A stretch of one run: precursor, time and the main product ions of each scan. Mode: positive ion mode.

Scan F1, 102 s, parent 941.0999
m/z & intensità \\
320.0784 & 1000 \\
321.0834 & 141 \\
322.0774 & 124 \\
644.0070 & 460 \\
645.0233 & 49 \\

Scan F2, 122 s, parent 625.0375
m/z & intensità \\
331.9543 & 13 \\
351.9611 & 10 \\
393.9707 & 23 \\
413.9772 & 15 \\
415.9714 & 15 \\
455.9878 & 21 \\
475.9940 & 25 \\
477.9896 & 40 \\
540.0059 & 112 \\
541.0099 & 15 \\
558.0165 & 38 \\
622.0288 & 1000 \\
623.0310 & 173 \\

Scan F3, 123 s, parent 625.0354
m/z & intensità \\
331.9544 & 14 \\
351.9606 & 12 \\
393.9707 & 25 \\
413.9773 & 15 \\
415.9739 & 18 \\
455.9877 & 22 \\
475.9950 & 25 \\
477.9897 & 42 \\
540.0068 & 116 \\
541.0082 & 14 \\
558.0167 & 39 \\
622.0287 & 1000 \\
623.0319 & 177 \\

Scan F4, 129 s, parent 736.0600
m/z & intensità \\
115.0346 & 89 \\
131.0003 & 82 \\
377.0215 & 73 \\
622.0298 & 195 \\
644.0105 & 1000 \\
645.0125 & 211 \\

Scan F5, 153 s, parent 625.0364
m/z & intensità \\
331.9536 & 11 \\
393.9709 & 25 \\
413.9781 & 12 \\
415.9731 & 14 \\
455.9884 & 18 \\
475.9942 & 25 \\
477.9888 & 40 \\
540.0063 & 104 \\
541.0104 & 16 \\
558.0163 & 34 \\
622.0290 & 1000 \\
623.0318 & 174 \\

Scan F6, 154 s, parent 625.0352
m/z & intensità \\
331.9529 & 12 \\
351.9608 & 11 \\
393.9716 & 24 \\
413.9772 & 13 \\
415.9729 & 15 \\
455.9872 & 21 \\
475.9941 & 23 \\
477.9895 & 43 \\
540.0058 & 113 \\
541.0090 & 13 \\
558.0174 & 36 \\
622.0287 & 1000 \\
623.0313 & 177 \\

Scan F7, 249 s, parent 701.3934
m/z & intensità \\
622.0411 & 36 \\
644.0079 & 279 \\
701.3919 & 1000 \\

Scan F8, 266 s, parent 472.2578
m/z & intensità \\
144.0753 & 52 \\
231.1241 & 58 \\
472.2581 & 1000 \\

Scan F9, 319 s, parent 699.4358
m/z & intensità \\
211.0661 & 49 \\
351.1913 & 51 \\
369.1961 & 1000 \\
370.2003 & 98 \\
373.1906 & 45 \\
375.2088 & 39 \\
387.2056 & 573 \\
388.2115 & 131 \\
644.0084 & 55 \\
699.4324 & 126 \\

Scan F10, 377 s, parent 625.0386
m/z & intensità \\
331.9551 & 14 \\
393.9710 & 22 \\
413.9777 & 14 \\
415.9735 & 16 \\
455.9872 & 20 \\
475.9942 & 20 \\
477.9907 & 41 \\
540.0065 & 106 \\
541.0088 & 15 \\
558.0158 & 37 \\
622.0286 & 1000 \\
623.0318 & 169 \\

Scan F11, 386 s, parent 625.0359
m/z & intensità \\
331.9543 & 11 \\
393.9721 & 22 \\
413.9763 & 14 \\
415.9712 & 14 \\
455.9867 & 22 \\
475.9945 & 23 \\
477.9898 & 41 \\
540.0068 & 117 \\
541.0095 & 16 \\
558.0172 & 34 \\
622.0289 & 1000 \\
623.0319 & 180 \\

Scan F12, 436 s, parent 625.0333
m/z & intensità \\
331.9539 & 12 \\
393.9696 & 21 \\
413.9778 & 16 \\
415.9739 & 15 \\
455.9865 & 17 \\
475.9938 & 24 \\
477.9890 & 39 \\
540.0059 & 112 \\
541.0093 & 14 \\
558.0170 & 37 \\
622.0287 & 1000 \\
623.0314 & 173 \\

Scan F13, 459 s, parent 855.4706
m/z & intensità \\
115.9594 & 50 \\
135.0012 & 83 \\
575.2349 & 63 \\
628.7680 & 48 \\
683.3693 & 55 \\
855.4734 & 1000 \\

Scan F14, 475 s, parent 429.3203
m/z & intensità \\
311.2964 & 110 \\
312.2960 & 39 \\
429.3180 & 1000 \\

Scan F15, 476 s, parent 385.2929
m/z & intensità \\
297.2800 & 70 \\
298.2807 & 54 \\
324.3267 & 165 \\
385.2933 & 1000 \\

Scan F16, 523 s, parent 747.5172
m/z & intensità \\
123.1195 & 62 \\
137.1314 & 71 \\
184.0738 & 1000 \\
263.2319 & 56 \\
313.2733 & 67 \\
337.2715 & 85 \\
339.2898 & 78 \\
575.5027 & 562 \\
576.5089 & 248 \\
603.5212 & 57 \\

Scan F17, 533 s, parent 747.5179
m/z & intensità \\
123.1164 & 63 \\
133.1009 & 33 \\
137.1340 & 68 \\
184.0737 & 1000 \\
185.0765 & 38 \\
186.0791 & 33 \\
239.2348 & 45 \\
263.2365 & 39 \\
313.2736 & 73 \\
337.2716 & 39 \\
339.2937 & 42 \\
575.4996 & 348 \\
576.5035 & 132 \\
577.5119 & 64 \\
744.5803 & 42 \\

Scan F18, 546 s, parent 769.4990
m/z & intensità \\
183.0659 & 52 \\
184.0733 & 1000 \\
195.0033 & 754 \\
209.0769 & 43 \\
433.2264 & 42 \\
459.2469 & 46 \\
576.5025 & 71 \\
597.4875 & 94 \\
601.5200 & 74 \\
769.4962 & 282 \\

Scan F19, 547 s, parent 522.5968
m/z & intensità \\
123.1137 & 42 \\
184.0725 & 61 \\
365.2754 & 45 \\
522.5972 & 1000 \\

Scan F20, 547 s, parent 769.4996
m/z & intensità \\
146.9869 & 46 \\
184.0745 & 1000 \\
185.0793 & 93 \\
195.0041 & 548 \\
389.3047 & 65 \\
433.2274 & 45 \\
459.2445 & 50 \\
575.5001 & 112 \\
576.5051 & 50 \\
597.4897 & 94 \\
601.5043 & 45 \\
707.5021 & 48 \\
709.5154 & 56 \\
769.4985 & 124 \\

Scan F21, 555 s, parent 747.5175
m/z & intensità \\
95.0846 & 33 \\
125.0007 & 35 \\
184.0737 & 1000 \\
185.0772 & 40 \\
313.2741 & 79 \\
337.2805 & 47 \\
339.2947 & 59 \\
433.2322 & 125 \\
575.5043 & 438 \\
576.5048 & 111 \\
577.5125 & 91 \\
603.5343 & 36 \\
604.5360 & 52 \\
605.5391 & 37 \\
744.5999 & 38 \\
745.5182 & 62 \\
745.5947 & 32 \\

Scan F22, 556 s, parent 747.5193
m/z & intensità \\
86.0950 & 30 \\
95.0865 & 31 \\
184.0731 & 1000 \\
185.0772 & 57 \\
308.2967 & 60 \\
313.2751 & 100 \\
337.2794 & 43 \\
339.2873 & 43 \\
385.2345 & 101 \\
433.2333 & 72 \\
434.2409 & 42 \\
575.5044 & 283 \\
576.5045 & 246 \\
605.5612 & 38 \\
744.4720 & 30 \\
744.6078 & 42 \\
745.5002 & 46 \\
745.5898 & 32 \\

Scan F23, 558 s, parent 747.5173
m/z & intensità \\
80.9509 & 33 \\
83.0871 & 55 \\
123.1157 & 41 \\
184.0735 & 1000 \\
185.0730 & 35 \\
263.2396 & 46 \\
308.2960 & 64 \\
313.2753 & 127 \\
337.2701 & 41 \\
339.2912 & 79 \\
340.2887 & 36 \\
385.2320 & 132 \\
415.2310 & 40 \\
433.2259 & 71 \\
434.2284 & 39 \\
575.5053 & 338 \\
576.5042 & 150 \\
577.5043 & 51 \\
603.5349 & 46 \\
605.5512 & 76 \\
744.5850 & 82 \\
745.4966 & 87 \\

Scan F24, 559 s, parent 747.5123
m/z & intensità \\
95.0859 & 34 \\
184.0729 & 1000 \\
185.0766 & 63 \\
239.2368 & 42 \\
308.2953 & 37 \\
309.2998 & 32 \\
313.2749 & 146 \\
314.2782 & 69 \\
337.2823 & 31 \\
339.2941 & 88 \\
385.2332 & 34 \\
386.2398 & 38 \\
415.2145 & 36 \\
433.2343 & 54 \\
575.5034 & 354 \\
576.5057 & 159 \\
603.5364 & 42 \\
744.5947 & 31 \\
745.4737 & 30 \\

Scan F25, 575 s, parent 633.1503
m/z & intensità \\
149.1322 & 18 \\
184.0671 & 18 \\
223.0598 & 25 \\
224.0660 & 25 \\
225.0423 & 38 \\
281.0519 & 30 \\
285.0086 & 19 \\
287.0048 & 23 \\
299.0626 & 22 \\
301.0568 & 24 \\
311.2897 & 21 \\
355.0674 & 45 \\
356.0751 & 33 \\
357.0696 & 39 \\
358.0676 & 26 \\
374.0999 & 20 \\
431.0876 & 17 \\
631.4751 & 22 \\
633.1504 & 1000 \\

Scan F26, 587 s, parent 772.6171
m/z & intensità \\
86.0963 & 43 \\
95.0837 & 35 \\
176.9897 & 32 \\
184.0735 & 1000 \\
185.0776 & 50 \\
195.0036 & 219 \\
253.1457 & 31 \\
313.2730 & 53 \\
339.2885 & 57 \\
433.2304 & 134 \\
457.2262 & 30 \\
459.2447 & 65 \\
575.4949 & 59 \\
601.5129 & 69 \\
605.5574 & 32 \\
631.5690 & 81 \\
632.5816 & 34 \\
633.5655 & 29 \\
769.5045 & 155 \\
770.4946 & 46 \\
770.6043 & 38 \\
772.6234 & 55 \\

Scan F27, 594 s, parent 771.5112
m/z & intensità \\
85.1016 & 35 \\
95.0827 & 35 \\
104.1087 & 26 \\
123.0432 & 27 \\
124.9983 & 33 \\
184.0728 & 1000 \\
185.0714 & 35 \\
195.0025 & 275 \\
313.2744 & 28 \\
339.2884 & 40 \\
434.2444 & 27 \\
459.2469 & 76 \\
460.2464 & 32 \\
575.5024 & 51 \\
604.5398 & 47 \\
631.5654 & 83 \\
768.4896 & 30 \\
769.4918 & 93 \\
771.5211 & 102 \\

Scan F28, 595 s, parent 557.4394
m/z & intensità \\
181.0839 & 48 \\
184.8894 & 73 \\
280.2628 & 45 \\
284.8172 & 49 \\
555.2744 & 46 \\
557.4370 & 1000 \\

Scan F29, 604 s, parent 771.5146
m/z & intensità \\
176.9952 & 45 \\
184.0729 & 1000 \\
185.0848 & 39 \\
195.0038 & 344 \\
285.8073 & 52 \\
313.2803 & 69 \\
339.2835 & 52 \\
341.2937 & 37 \\
415.2232 & 119 \\
433.2307 & 69 \\
457.2349 & 37 \\
459.2438 & 114 \\
460.2534 & 71 \\
631.5638 & 49 \\
769.4988 & 151 \\
771.5141 & 207 \\

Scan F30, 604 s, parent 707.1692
m/z & intensità \\
123.0404 & 9 \\
167.0589 & 10 \\
169.0515 & 8 \\
184.0715 & 17 \\
208.0313 & 9 \\
223.0643 & 17 \\
224.0626 & 13 \\
225.0420 & 16 \\
225.0709 & 11 \\
281.0519 & 18 \\
283.0459 & 13 \\
285.0095 & 21 \\
287.0146 & 14 \\
299.0670 & 32 \\
300.0606 & 19 \\
301.0613 & 22 \\
302.0645 & 10 \\
313.2755 & 16 \\
341.0224 & 10 \\
343.0196 & 15 \\
355.0674 & 39 \\
356.0731 & 53 \\
357.0659 & 68 \\
358.0680 & 18 \\
359.0301 & 28 \\
361.0226 & 15 \\
362.0326 & 9 \\
372.1034 & 13 \\
373.1013 & 19 \\
374.0859 & 11 \\
430.0877 & 9 \\
431.0897 & 11 \\
432.0891 & 10 \\
433.0842 & 9 \\
705.4814 & 10 \\
707.1695 & 1000 \\

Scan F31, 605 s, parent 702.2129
m/z & intensità \\
149.0452 & 117 \\
167.0541 & 93 \\
197.0809 & 89 \\
223.0634 & 552 \\
224.0652 & 87 \\
225.0435 & 202 \\
227.1266 & 77 \\
263.2365 & 85 \\
267.0013 & 96 \\
281.0517 & 284 \\
285.0092 & 375 \\
286.0079 & 117 \\
297.0827 & 154 \\
299.0616 & 513 \\
300.0602 & 115 \\
308.2984 & 148 \\
313.2785 & 161 \\
339.2944 & 93 \\
341.0155 & 191 \\
342.0257 & 101 \\
355.0721 & 1000 \\
356.0726 & 423 \\
357.0650 & 227 \\
359.0278 & 309 \\
360.0274 & 162 \\
361.0334 & 74 \\
371.0967 & 277 \\
372.1013 & 209 \\
373.0911 & 85 \\
429.0901 & 270 \\
430.0956 & 176 \\
431.0862 & 100 \\
445.1139 & 74 \\
575.5010 & 107 \\
601.5252 & 107 \\
603.5391 & 161 \\

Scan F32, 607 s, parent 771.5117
m/z & intensità \\
184.0736 & 1000 \\
185.0753 & 44 \\
192.0042 & 46 \\
193.0898 & 54 \\
195.0024 & 280 \\
237.1063 & 35 \\
337.2696 & 50 \\
339.2906 & 44 \\
341.3111 & 35 \\
342.7708 & 36 \\
377.2691 & 34 \\
415.2200 & 53 \\
433.2314 & 144 \\
459.2504 & 119 \\
575.4962 & 52 \\
576.5034 & 36 \\
597.4867 & 61 \\
603.5190 & 37 \\
631.5663 & 84 \\
769.3846 & 36 \\
769.5034 & 107 \\
769.5583 & 56 \\
771.5093 & 230 \\

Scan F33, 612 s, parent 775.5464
m/z & intensità \\
184.0734 & 1000 \\
195.0037 & 73 \\
209.0794 & 40 \\
337.2699 & 56 \\
441.2968 & 108 \\
605.5493 & 91 \\
631.5850 & 41 \\
772.5169 & 121 \\
772.5813 & 54 \\
773.5308 & 90 \\
773.6048 & 41 \\

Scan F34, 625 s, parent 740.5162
m/z & intensità \\
176.9910 & 59 \\
184.0737 & 83 \\
195.0064 & 44 \\
237.1076 & 71 \\
239.0842 & 41 \\
247.1320 & 41 \\
306.2810 & 472 \\
307.2862 & 82 \\
308.2936 & 488 \\
309.3053 & 65 \\
313.2739 & 172 \\
314.2766 & 46 \\
337.2713 & 62 \\
339.2890 & 90 \\
345.1570 & 45 \\
353.2810 & 45 \\
428.2507 & 58 \\
433.2328 & 1000 \\
434.2341 & 172 \\
435.2371 & 108 \\
737.5018 & 58 \\
738.4929 & 66 \\
740.5231 & 97 \\

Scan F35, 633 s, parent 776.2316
m/z & intensità \\
73.0469 & 77 \\
147.0662 & 54 \\
149.0440 & 90 \\
167.0554 & 81 \\
184.0737 & 105 \\
223.0636 & 405 \\
224.0646 & 55 \\
225.0423 & 90 \\
239.0939 & 49 \\
267.0006 & 109 \\
281.0521 & 140 \\
282.0531 & 51 \\
285.0090 & 267 \\
286.0148 & 48 \\
297.0841 & 130 \\
298.0815 & 49 \\
299.0636 & 405 \\
300.0613 & 109 \\
301.0596 & 67 \\
341.0180 & 203 \\
342.0222 & 64 \\
343.0129 & 52 \\
355.0714 & 1000 \\
356.0710 & 375 \\
357.0677 & 238 \\
359.0301 & 318 \\
360.0311 & 64 \\
361.0345 & 64 \\
371.1012 & 320 \\
372.1010 & 175 \\
373.0995 & 102 \\
415.0458 & 49 \\
429.0876 & 268 \\
430.0924 & 113 \\
431.0880 & 78 \\
445.1201 & 96 \\

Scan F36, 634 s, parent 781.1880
m/z & intensità \\
123.0426 & 30 \\
146.9815 & 37 \\
184.0732 & 368 \\
197.0759 & 34 \\
223.0658 & 53 \\
225.0578 & 38 \\
227.0361 & 22 \\
268.9952 & 36 \\
281.0527 & 19 \\
282.0489 & 45 \\
285.0141 & 42 \\
286.0097 & 26 \\
287.0065 & 30 \\
297.0859 & 21 \\
299.0627 & 75 \\
300.0597 & 54 \\
301.0540 & 19 \\
329.1548 & 19 \\
341.0195 & 28 \\
342.0155 & 19 \\
355.0684 & 152 \\
356.0691 & 81 \\
357.0699 & 106 \\
358.0643 & 29 \\
359.0281 & 41 \\
360.0294 & 57 \\
361.0315 & 54 \\
371.0988 & 29 \\
373.0968 & 42 \\
429.0844 & 29 \\
430.0854 & 27 \\
431.0876 & 49 \\
448.1135 & 18 \\
777.5543 & 19 \\
781.1866 & 1000 \\

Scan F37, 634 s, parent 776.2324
m/z & intensità \\
91.0563 & 62 \\
123.0806 & 62 \\
149.0435 & 138 \\
184.0733 & 305 \\
208.0358 & 77 \\
223.0648 & 282 \\
225.0433 & 87 \\
266.9959 & 113 \\
271.1162 & 56 \\
281.0503 & 242 \\
282.0531 & 98 \\
283.0535 & 56 \\
285.0099 & 257 \\
286.0096 & 111 \\
297.0829 & 160 \\
299.0609 & 318 \\
300.0647 & 60 \\
301.0533 & 99 \\
311.1436 & 58 \\
341.0185 & 259 \\
355.0707 & 1000 \\
356.0699 & 328 \\
357.0680 & 257 \\
359.0290 & 563 \\
360.0264 & 84 \\
361.0286 & 76 \\
371.1001 & 433 \\
372.1003 & 121 \\
373.0973 & 163 \\
429.0885 & 393 \\
430.0857 & 101 \\
445.1196 & 161 \\
503.1007 & 84 \\
605.5402 & 74 \\
773.5062 & 60 \\
774.4432 & 66 \\

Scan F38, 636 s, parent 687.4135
m/z & intensità \\
190.8977 & 49 \\
209.0764 & 74 \\
237.1131 & 59 \\
685.4340 & 374 \\
685.5278 & 74 \\
685.5684 & 77 \\
687.4156 & 1000 \\

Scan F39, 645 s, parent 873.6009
m/z & intensità \\
337.1231 & 50 \\
873.6051 & 1000 \\

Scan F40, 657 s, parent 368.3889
m/z & intensità \\
97.0656 & 41 \\
102.0910 & 59 \\
121.0658 & 54 \\
123.0422 & 54 \\
181.0818 & 67 \\
183.0657 & 41 \\
209.0799 & 47 \\
223.0944 & 63 \\
237.1104 & 88 \\
368.3891 & 1000 \\

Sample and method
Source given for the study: food metagenome
Instrument: maXis
Method: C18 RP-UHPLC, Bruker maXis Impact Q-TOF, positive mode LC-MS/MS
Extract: ethanol
Material: food and beverage
Study: Global Foodomics dataset 3500
Accession: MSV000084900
